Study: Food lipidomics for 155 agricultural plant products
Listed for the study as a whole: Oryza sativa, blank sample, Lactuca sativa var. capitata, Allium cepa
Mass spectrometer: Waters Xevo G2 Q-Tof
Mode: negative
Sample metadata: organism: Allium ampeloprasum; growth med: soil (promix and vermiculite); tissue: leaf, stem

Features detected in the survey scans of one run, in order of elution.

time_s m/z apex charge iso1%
618 939.536 2.1e2 - -
619 144.878 4.9e2 - -
619 134.897 2.6e2 - -
619 122.030 2.4e2 - -
619 144.882 5.9e2 - -
619 124.051 3.5e2 - -
619 142.882 2.9e2 - -
620 938.532 2.4e2 - -
620 160.841 2.0e2 - -
620 133.042 2.0e2 - -
620 951.508 2.0e2 - -
621 195.815 2.6e2 - -
621 430.627 2.4e2 - -
621 672.469 5.9e2 - -
621 146.967 3.7e2 - -
621 320.717 2.9e2 - -
622 127.051 2.6e2 - -
622 144.879 4.6e2 - -
622 112.998 2.0e2 - -
623 219.845 4.4e2 - -
623 110.037 4.0e2 - -
623 121.040 2.6e2 - -
623 938.542 2.8e2 - -
624 669.450 6.6e2 - -
624 106.041 2.6e2 - -
624 142.885 2.5e2 - -
624 951.504 3.5e2 - -
624 255.820 2.1e2 - -
624 199.801 2.1e2 - -
624 148.053 2.1e2 - -
625 144.881 3.7e2 - -
625 320.722 3.3e2 - -
625 485.285 2.7e2 - -
625 159.977 2.5e2 - -
625 324.716 2.4e2 - -
625 696.460 6.0e2 - -
625 127.045 3.2e2 - -
625 952.520 2.4e2 - -
625 870.634 2.0e2 - -
625 195.810 5.7e2 - -
625 162.893 3.6e2 - -
626 124.057 3.1e2 - -
626 144.877 3.2e2 - -
626 187.940 6.8e2 - -
626 695.470 5.6e2 - -
626 101.933 3.1e2 - -
627 696.469 5.3e2 - -
627 197.810 4.6e2 - -
627 221.840 4.1e2 - -
627 693.443 2.9e2 - -
627 951.523 2.9e2 - -
627 124.048 3.6e2 - -
627 199.810 3.3e2 - -
627 697.473 3.1e2 - -
627 673.477 2.8e2 - -
628 870.612 3.3e2 - -
628 106.039 2.8e2 - -
628 219.842 4.3e2 - -
628 322.719 4.1e2 - -
628 221.844 2.6e2 - -
629 199.804 3.1e2 - -
629 120.057 2.0e2 - -
629 669.449 7.4e2 - -
629 197.806 4.3e2 - -
629 485.275 2.2e2 - -
629 245.945 2.2e2 - -
630 144.885 3.0e2 - -
630 134.036 2.5e2 - -
630 139.051 2.4e2 - -
630 159.978 3.1e2 - -
630 187.938 2.5e2 - -
630 136.052 2.8e2 - -
630 201.958 2.8e2 - -
630 699.491 2.1e2 - -
630 322.716 5.1e2 - -
630 937.540 3.7e2 - -
631 672.472 3.6e2 - -
631 123.057 7.5e2 - -
631 255.823 2.0e2 - -
632 938.533 6.3e2 1 37
632 952.519 3.6e2 - -
632 160.842 2.8e2 - -
632 182.834 2.6e2 - -
632 669.449 4.9e2 1 50
632 221.845 2.4e2 - -
632 430.625 1.9e2 - -
633 127.050 1.9e2 - -
634 320.716 4.6e2 - -
634 201.956 2.2e2 - -
634 322.716 5.6e2 - -
634 121.039 3.9e2 - -
635 106.037 4.4e2 - -
635 124.048 2.6e2 - -
635 187.938 2.7e2 - -
635 112.986 2.1e2 - -
636 219.845 7.7e2 - -
636 670.461 4.4e2 - -
636 182.835 3.0e2 - -
636 257.818 2.1e2 - -
636 197.806 3.7e2 - -
636 695.467 7.3e2 - -
636 115.922 2.4e2 - -
637 201.955 2.1e2 - -
637 672.462 3.0e2 - -
637 754.421 3.4e2 - -
637 142.881 3.4e2 - -
637 199.803 2.9e2 - -
637 953.523 2.0e2 - -
637 146.963 2.8e2 - -
637 136.052 2.6e2 - -
638 669.444 5.3e2 - -
638 231.929 2.8e2 - -
638 324.718 3.2e2 - -
638 106.039 3.1e2 - -
639 136.048 4.2e2 - -
639 670.455 4.7e2 - -
639 187.937 3.0e2 - -
639 693.454 3.6e2 - -
639 182.833 2.6e2 - -
639 937.518 4.3e2 - -
639 130.043 2.3e2 - -
640 144.881 6.5e2 - -
640 696.469 3.3e2 - -
640 938.545 2.5e2 - -
640 123.058 1.9e2 - -
640 197.804 3.0e2 - -
640 182.836 3.4e2 - -
640 673.472 1.9e2 - -
641 693.467 4.8e2 - -
641 669.459 5.0e2 - -
641 221.840 3.5e2 - -
641 123.054 2.9e2 - -
641 939.533 4.1e2 - -
641 937.539 3.5e2 - -
641 157.931 2.4e2 - -
641 134.034 2.3e2 - -
642 146.963 4.9e2 - -
642 698.490 2.0e2 - -
642 221.834 2.6e2 - -
642 324.707 2.1e2 - -
642 695.468 7.7e2 - -
642 123.059 2.6e2 - -
642 182.833 2.3e2 - -
642 121.039 4.2e2 - -
642 144.879 3.9e2 - -
643 672.469 4.8e2 - -
643 937.530 5.5e2 - -
643 197.804 3.4e2 - -
643 124.051 2.6e2 - -
643 870.615 2.0e2 - -
643 112.997 2.0e2 - -
643 139.005 3.2e2 - -
644 182.835 2.6e2 - -
644 221.845 4.4e2 - -
645 197.809 4.5e2 - -
645 255.819 3.2e2 - -
645 696.479 2.8e2 - -
645 670.466 2.6e2 - -
645 693.452 3.3e2 - -
645 485.283 3.4e2 - -
645 320.716 3.8e2 - -
645 694.464 2.1e2 - -
646 144.884 2.0e2 - -
646 320.722 4.2e2 - -
646 221.843 2.9e2 - -
647 322.715 4.7e2 - -
647 691.446 2.2e2 - -
647 199.801 2.4e2 - -
647 318.717 2.4e2 - -
648 672.467 5.4e2 - -
648 951.503 2.5e2 - -
648 199.805 4.2e2 - -
649 322.721 3.6e2 - -
649 691.432 2.7e2 - -
649 320.717 3.2e2 - -
649 148.049 2.4e2 - -
649 144.883 3.7e2 - -
649 106.038 3.0e2 - -
649 696.486 2.7e2 - -
650 182.838 3.2e2 - -
650 195.810 3.2e2 - -
650 127.050 4.3e2 - -
650 694.453 3.3e2 - -
650 952.507 2.0e2 - -
651 146.965 2.5e2 - -
651 144.879 6.7e2 - -
651 106.042 3.5e2 - -
651 107.026 1.9e2 - -
652 691.443 2.4e2 - -
652 322.715 4.2e2 - -
652 261.894 4.1e2 - -
653 159.978 3.4e2 - -
653 197.808 4.6e2 - -
653 123.059 2.9e2 - -
653 734.443 2.5e2 - -
653 938.541 3.4e2 - -
654 164.830 2.7e2 - -
654 219.843 3.9e2 - -
654 318.718 2.2e2 - -
654 693.449 4.3e2 - -
